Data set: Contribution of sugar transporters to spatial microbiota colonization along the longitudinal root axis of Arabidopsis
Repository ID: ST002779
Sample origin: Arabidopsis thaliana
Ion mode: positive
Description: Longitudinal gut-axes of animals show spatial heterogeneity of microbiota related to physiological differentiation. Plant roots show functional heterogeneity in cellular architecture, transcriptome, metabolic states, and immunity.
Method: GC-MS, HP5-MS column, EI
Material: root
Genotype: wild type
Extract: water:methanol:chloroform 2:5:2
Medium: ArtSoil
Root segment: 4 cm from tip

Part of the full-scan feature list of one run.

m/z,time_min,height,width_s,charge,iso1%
245.110,13.89,5.1e3,3,-,-
421.187,13.89,3.0e3,1,-,-
237.105,13.89,5.0e3,2,-,-
105.037,13.90,9.2e3,2,-,-
130.067,13.94,3.4e3,2,-,-
130.065,13.95,3.7e3,10,-,-
145.073,13.95,3.7e3,2,-,-
285.235,13.96,2.4e4,2,1,24
258.234,13.96,6.3e3,2,-,-
129.043,13.96,1.6e4,2,-,-
204.107,13.96,8.8e3,2,-,-
174.118,13.96,5.4e3,2,-,-
133.045,13.97,3.4e3,2,-,-
118.080,13.98,3.6e3,2,-,-
129.075,13.99,4.2e3,2,-,-
189.086,13.99,4.0e3,5,-,-
292.145,13.99,1.8e4,2,1,30
117.076,13.99,1.5e4,2,-,-
305.152,13.99,7.1e3,3,1,33
73.127,13.99,3.6e3,11,-,-
333.150,13.99,2.0e4,2,1,29
277.157,13.99,3.0e3,2,-,-
143.059,14.00,4.1e3,6,-,-
172.104,14.07,3.7e3,2,-,-
316.115,14.07,1.2e4,2,1,25
173.072,14.07,6.4e3,2,-,-
218.098,14.11,3.0e3,3,-,-
207.041,14.13,3.3e3,11,-,-
146.082,14.14,7.3e3,3,-,-
379.192,14.14,6.6e3,2,1,38
131.041,14.15,2.0e4,4,1,18
158.054,14.15,1.6e4,2,-,-
204.107,14.15,8.8e3,3,-,-
159.054,14.15,5.9e3,1,-,-
244.123,14.15,4.3e3,2,-,-
89.045,14.16,2.9e4,2,1,9
231.096,14.16,2.3e4,2,1,28
117.042,14.16,1.8e4,2,1,12
133.019,14.16,1.5e4,3,-,-
191.098,14.16,1.0e4,4,-,-
189.085,14.16,9.8e3,2,-,-
101.044,14.16,9.7e3,2,-,-
130.051,14.16,9.0e3,1,-,-
176.047,14.16,8.4e3,2,-,-
113.045,14.16,7.9e3,2,-,-
288.121,14.16,6.3e3,2,1,25
172.101,14.16,6.2e3,2,-,-
264.118,14.16,6.1e3,2,-,-
61.014,14.16,5.0e3,3,-,-
205.112,14.16,4.9e3,3,-,-
272.122,14.16,4.4e3,1,-,-
230.103,14.16,4.3e3,2,-,-
150.058,14.16,4.0e3,4,-,-
258.100,14.16,4.0e3,2,-,-
156.067,14.16,3.9e3,2,-,-
99.031,14.16,3.8e3,2,-,-
145.071,14.16,3.7e3,2,-,-
422.165,14.16,3.6e3,3,-,-
378.173,14.16,3.3e3,2,-,-
190.088,14.16,3.1e3,2,-,-
151.047,14.16,3.0e3,3,-,-
133.065,14.16,2.2e4,2,-,-
103.060,14.16,8.8e3,3,-,-
72.041,14.16,4.4e3,3,-,-
214.105,14.16,3.9e3,3,-,-
188.100,14.16,3.7e3,3,-,-
406.170,14.16,3.5e3,2,-,-
332.121,14.16,3.5e3,1,-,-
228.085,14.16,3.1e3,2,-,-
143.058,14.16,1.3e4,3,1,15
261.129,14.16,3.1e3,1,-,-
200.079,14.16,3.1e3,2,-,-
217.109,14.17,2.9e4,2,-,-
219.107,14.18,4.1e3,2,-,-
308.177,14.20,3.6e3,2,-,-
335.165,14.23,1.4e4,2,1,29
129.076,14.23,1.3e4,5,-,-
243.131,14.23,1.1e4,3,-,-
257.111,14.23,1.0e4,2,1,26
83.016,14.23,8.9e3,2,-,-
271.128,14.23,6.3e3,3,1,30
292.144,14.23,5.8e3,2,-,-
231.129,14.23,5.7e3,3,-,-
347.163,14.23,5.5e3,2,1,31
345.149,14.23,5.2e3,3,-,-
163.101,14.23,4.5e3,4,-,-
435.203,14.23,3.6e3,2,1,46
203.099,14.23,3.3e3,6,-,-
244.131,14.23,3.1e3,7,-,-
317.154,14.23,5.2e3,2,1,34
264.119,14.23,1.1e4,2,1,23
116.058,14.26,3.3e3,3,-,-
133.043,14.26,5.4e3,3,-,-
207.040,14.27,1.7e4,2,-,-
369.135,14.27,7.7e3,2,1,34
355.082,14.27,3.7e3,2,-,-
208.040,14.27,3.2e3,2,-,-
281.061,14.27,1.5e4,2,1,27
295.114,14.27,1.4e4,2,1,29
219.104,14.27,5.6e3,9,-,-
189.087,14.27,3.6e3,2,-,-
127.032,14.27,3.5e3,9,-,-
117.041,14.28,8.8e3,3,1,10
227.109,14.31,1.5e4,2,-,-
202.112,14.31,6.0e3,2,-,-
102.049,14.31,5.1e3,1,-,-
155.066,14.31,4.7e3,2,-,-
170.049,14.31,4.2e3,2,-,-
130.068,14.31,1.8e4,2,-,-
84.030,14.31,9.7e3,2,-,-
188.097,14.31,5.1e3,2,-,-
156.032,14.31,4.6e3,2,-,-
186.080,14.31,4.6e3,2,-,-
73.127,14.31,4.4e3,2,-,-
128.055,14.31,4.0e3,2,-,-
172.067,14.31,3.1e3,1,-,-
156.071,14.31,3.1e3,2,-,-
217.091,14.31,9.0e3,1,-,-
437.217,14.34,3.1e3,2,1,46
127.032,14.35,4.4e3,8,-,-
204.106,14.35,2.4e4,2,-,-
191.098,14.35,1.7e4,2,1,18
169.074,14.35,7.1e3,2,-,-
205.109,14.35,6.3e3,2,-,-
271.127,14.35,4.4e3,2,-,-
345.150,14.35,3.1e3,2,-,-
110.025,14.36,2.3e4,2,-,-
361.181,14.36,2.3e4,2,1,29
129.073,14.36,1.0e4,1,-,-
243.129,14.36,6.4e3,2,-,-
143.058,14.36,5.6e3,3,1,13
331.176,14.36,5.4e3,2,-,-
133.051,14.36,5.3e3,2,-,-
305.152,14.36,4.2e3,2,-,-
333.181,14.36,3.6e3,2,-,-
337.104,14.37,3.2e3,2,-,-
246.118,14.37,3.1e3,3,-,-
157.037,14.37,2.3e4,2,-,-
157.068,14.37,1.7e4,2,-,-
245.112,14.37,9.2e3,2,-,-
130.060,14.37,3.3e3,2,-,-
316.115,14.38,2.1e4,2,1,25
129.044,14.38,1.3e4,1,-,-
231.101,14.38,4.4e3,2,-,-
288.151,14.38,3.7e3,2,-,-
129.072,14.40,4.8e3,2,-,-
242.076,14.40,3.0e3,2,-,-
103.061,14.41,2.6e4,2,1,11
172.102,14.41,3.7e3,3,-,-
277.157,14.41,9.3e3,2,1,28
364.192,14.41,9.1e3,2,1,35
189.086,14.41,8.8e3,3,-,-
247.126,14.46,2.5e4,2,1,24
305.153,14.46,2.0e4,2,-,-
365.177,14.46,8.8e3,2,1,39
306.156,14.46,8.1e3,2,-,-
345.150,14.46,5.7e3,2,1,31
163.068,14.46,4.1e3,1,-,-
157.072,14.46,2.9e4,2,-,-
117.042,14.46,2.3e4,2,1,13
220.105,14.46,1.6e4,2,-,-
221.099,14.46,7.6e3,2,-,-
375.165,14.46,6.4e3,1,-,-
169.073,14.46,5.7e3,2,-,-
301.143,14.46,4.6e3,1,-,-
299.251,14.46,4.2e3,2,1,28
233.110,14.46,3.1e3,2,-,-
319.168,14.47,2.6e4,2,1,34
204.106,14.47,1.5e4,2,-,-
89.045,14.47,1.3e4,3,1,11
229.114,14.47,1.1e4,2,-,-
143.060,14.47,1.0e4,2,-,-
435.198,14.47,7.6e3,2,1,35
242.099,14.47,6.8e3,2,-,-
361.150,14.47,6.1e3,2,1,33
271.095,14.47,5.1e3,2,-,-
113.032,14.47,4.0e3,2,-,-
151.048,14.47,3.7e3,2,-,-
216.100,14.47,3.4e3,2,-,-
291.137,14.47,3.2e3,3,-,-
406.196,14.47,3.1e3,2,-,-
451.208,14.47,3.0e3,2,1,44
130.056,14.47,2.8e4,2,-,-
171.085,14.47,2.8e4,1,-,-
173.075,14.47,2.5e4,1,-,-
317.144,14.47,2.2e4,1,-,-
133.052,14.47,2.2e4,2,-,-
334.165,14.47,1.9e4,1,-,-
174.078,14.47,1.9e4,1,-,-
190.097,14.47,1.7e4,2,-,-
132.040,14.47,1.6e4,2,-,-
99.042,14.47,1.5e4,2,-,-
191.098,14.47,1.4e4,2,-,-
260.125,14.47,1.4e4,2,-,-
246.115,14.47,1.2e4,2,-,-
72.041,14.47,1.2e4,2,-,-
318.143,14.47,9.7e3,1,-,-
374.176,14.47,8.5e3,2,-,-
257.112,14.47,8.5e3,1,-,-
215.103,14.47,7.7e3,2,-,-
